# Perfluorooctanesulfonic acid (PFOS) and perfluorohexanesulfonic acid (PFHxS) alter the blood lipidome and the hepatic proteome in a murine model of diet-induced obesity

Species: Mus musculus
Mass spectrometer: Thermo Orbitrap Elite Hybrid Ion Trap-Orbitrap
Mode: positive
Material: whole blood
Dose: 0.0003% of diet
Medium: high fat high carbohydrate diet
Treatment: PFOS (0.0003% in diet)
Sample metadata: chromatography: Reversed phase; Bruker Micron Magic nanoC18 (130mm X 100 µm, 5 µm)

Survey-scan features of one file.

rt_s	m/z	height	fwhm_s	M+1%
1130	1032.773	7.2e2	14	-
1132	784.824	1.1e3	32	-
1132	924.819	8.9e2	46	-
1132	675.923	8.1e2	24	-
1134	782.827	7.1e2	79	-
1134	433.047	6.5e2	34	-
1135	1274.727	7.6e2	99	-
1135	975.758	6.8e2	37	-
1135	969.799	6.2e2	18	-
1137	428.891	6.9e3	10	-
1137	434.882	5.2e3	6	-
1137	452.870	4.1e3	6	-
1137	454.867	3.3e3	7	-
1137	450.873	2.2e3	6	-
1137	456.865	1.5e3	6	-
1137	436.879	1.4e3	10	-
1137	469.329	8.9e2	11	-
1137	996.780	6.6e2	19	-
1138	407.189	1.5e3	9	-
1138	402.233	8.1e2	17	-
1138	1087.753	6.1e2	45	-
1140	1111.792	6.6e2	15	-
1140	358.049	6.4e2	70	-
1140	1009.798	6.2e2	13	-
1140	385.207	6.2e2	10	-
1141	534.191	6.4e2	44	-
1144	818.804	6.5e2	35	-
1144	1280.743	6.4e2	13	-
1147	817.213	7.6e2	18	-
1148	567.891	6.4e2	16	-
1148	466.140	6.1e2	17	-
1151	509.874	2.0e3	23	-
1151	869.801	9.6e2	79	-
1151	431.917	8.2e2	34	-
1151	481.834	8.2e2	20	-
1151	362.860	7.1e2	11	-
1151	770.823	7.0e2	46	-
1151	808.860	6.0e2	20	-
1153	476.199	6.6e2	23	-
1154	428.891	6.6e3	7	-
